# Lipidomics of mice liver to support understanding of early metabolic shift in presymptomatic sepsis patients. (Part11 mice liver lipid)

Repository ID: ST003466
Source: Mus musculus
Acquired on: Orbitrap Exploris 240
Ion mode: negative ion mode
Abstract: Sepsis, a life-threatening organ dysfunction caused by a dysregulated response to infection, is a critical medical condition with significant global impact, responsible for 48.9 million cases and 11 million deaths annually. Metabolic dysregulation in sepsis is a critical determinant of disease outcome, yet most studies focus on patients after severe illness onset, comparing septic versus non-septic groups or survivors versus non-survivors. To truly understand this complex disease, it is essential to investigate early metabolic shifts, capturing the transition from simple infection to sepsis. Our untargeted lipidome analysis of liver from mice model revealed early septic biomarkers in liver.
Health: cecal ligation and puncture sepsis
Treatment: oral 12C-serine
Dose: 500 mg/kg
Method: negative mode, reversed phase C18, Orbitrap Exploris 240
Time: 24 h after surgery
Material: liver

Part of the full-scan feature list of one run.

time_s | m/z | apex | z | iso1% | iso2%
580 | 1052.536 | 5.1e5 | 1 | 58 | -
580 | 990.566 | 5.0e5 | 1 | 51 | 23
581 | 988.484 | 4.8e5 | 1 | 56 | -
582 | 922.578 | 2.1e6 | 1 | 51 | -
582 | 984.549 | 1.0e6 | 1 | 59 | -
582 | 202.079 | 8.1e5 | - | - | -
582 | 921.500 | 5.7e5 | - | - | -
582 | 926.514 | 4.4e5 | - | - | -
583 | 854.591 | 2.5e7 | 1 | 51 | 15
583 | 790.539 | 2.4e7 | 1 | 49 | 14
583 | 844.562 | 6.3e5 | 1 | 55 | -
583 | 906.556 | 3.2e5 | 1 | 58 | -
583 | 491.359 | 3.2e5 | - | - | -
584 | 830.591 | 2.9e6 | 1 | 49 | 15
584 | 924.585 | 3.4e5 | - | - | -
585 | 858.526 | 1.7e6 | 1 | 56 | 17
585 | 920.496 | 1.0e6 | - | - | -
589 | 816.554 | 5.2e5 | 1 | 53 | 17
590 | 880.606 | 1.0e6 | 1 | 53 | 16
596 | 242.943 | 3.7e5 | - | - | -
597 | 219.845 | 5.9e5 | - | - | -
597 | 221.842 | 3.8e5 | - | - | -
597 | 215.868 | 3.4e5 | - | - | -
597 | 207.837 | 3.0e5 | - | - | -
598 | 341.049 | 4.4e5 | - | - | -
601 | 256.955 | 1.8e6 | - | - | -
603 | 766.539 | 1.1e6 | 1 | 49 | 14
604 | 950.524 | 2.9e5 | - | - | -
605 | 1028.536 | 9.6e5 | - | - | -
605 | 914.552 | 4.1e5 | 1 | 73 | -
605 | 962.554 | 3.7e5 | 1 | 27 | -
605 | 1096.524 | 3.6e5 | - | - | -
605 | 960.549 | 2.1e6 | - | - | -
605 | 966.565 | 8.7e5 | 1 | 53 | 18
605 | 882.553 | 6.1e5 | - | - | -
605 | 847.580 | 4.6e5 | - | - | -
605 | 1090.507 | 3.1e5 | 1 | 61 | 30
605 | 555.384 | 2.9e5 | 1 | 41 | -
606 | 830.591 | 4.7e7 | 1 | 49 | 14
606 | 898.578 | 3.8e6 | 1 | 53 | 15
606 | 820.563 | 1.3e6 | 1 | 51 | 42
606 | 202.079 | 7.7e5 | 1 | 15 | -
606 | 944.570 | 3.5e5 | 1 | 75 | -
607 | 221.025 | 1.2e6 | 1 | 10 | -
607 | 888.550 | 4.5e5 | - | - | -
607 | 883.556 | 3.7e5 | 1 | 34 | 10
608 | 961.552 | 1.1e6 | - | - | -
608 | 346.018 | 5.7e5 | - | - | -
609 | 830.674 | 2.9e5 | - | - | -
610 | 1029.539 | 5.1e5 | - | - | -
613 | 716.523 | 1.5e6 | 1 | 44 | 13
613 | 856.606 | 1.2e6 | 1 | 53 | 15
614 | 751.458 | 4.3e5 | 1 | 38 | 13
619 | 219.845 | 4.6e5 | - | - | -
619 | 242.943 | 3.3e5 | - | - | -
620 | 221.842 | 3.0e5 | - | - | -
626 | 865.509 | 3.3e5 | 1 | 37 | -
626 | 825.499 | 3.0e5 | - | - | -
626 | 898.503 | 4.9e5 | 1 | 33 | -
627 | 911.466 | 3.5e5 | 1 | 69 | -
627 | 953.470 | 2.8e5 | - | - | -
628 | 766.539 | 6.8e7 | 1 | 48 | 13
628 | 864.506 | 7.4e5 | - | - | -
628 | 900.521 | 4.7e5 | - | - | -
628 | 880.520 | 4.6e5 | 1 | 75 | 33
628 | 851.511 | 4.3e5 | 1 | 41 | -
628 | 1026.454 | 3.8e5 | - | - | -
628 | 313.078 | 3.4e5 | 1 | 28 | -
628 | 223.028 | 2.8e5 | - | - | -
628 | 202.079 | 8.5e5 | 1 | 10 | -
628 | 824.497 | 6.0e5 | - | - | -
629 | 896.496 | 2.8e6 | 1 | 53 | -
629 | 1025.252 | 1.4e6 | 1 | 87 | 87
629 | 928.513 | 6.9e5 | 1 | 49 | 16
629 | 743.543 | 4.9e5 | - | - | -
629 | 850.500 | 4.8e5 | - | - | -
629 | 886.485 | 3.6e5 | 1 | 51 | -
630 | 834.526 | 5.0e6 | 1 | 49 | -
630 | 902.513 | 1.1e6 | 1 | 53 | -
630 | 491.359 | 3.6e5 | - | - | -
630 | 239.060 | 3.6e5 | - | - | -
630 | 325.184 | 3.0e5 | - | - | -
631 | 964.483 | 1.1e6 | 1 | 57 | 20
631 | 742.539 | 1.1e6 | - | - | -
633 | 1032.471 | 3.9e5 | - | - | -
635 | 792.554 | 2.2e6 | 1 | 49 | 14
651 | 778.477 | 3.9e5 | 1 | 27 | -
652 | 776.340 | 6.0e5 | 1 | 44 | 100
653 | 705.512 | 4.7e5 | - | - | -
653 | 786.369 | 3.4e5 | - | - | -
654 | 810.526 | 1.7e6 | 1 | 51 | 14
654 | 777.473 | 7.8e5 | - | - | -
654 | 940.483 | 6.2e5 | - | - | -
654 | 773.499 | 5.2e5 | 1 | 40 | -
654 | 800.497 | 3.0e5 | 1 | 47 | 42
654 | 742.539 | 1.6e7 | 1 | 45 | 12
654 | 872.496 | 1.0e6 | 1 | 49 | 17
654 | 878.513 | 5.3e5 | 1 | 47 | 16
654 | 202.079 | 3.8e5 | - | - | -
656 | 856.606 | 2.1e6 | 1 | 52 | 15
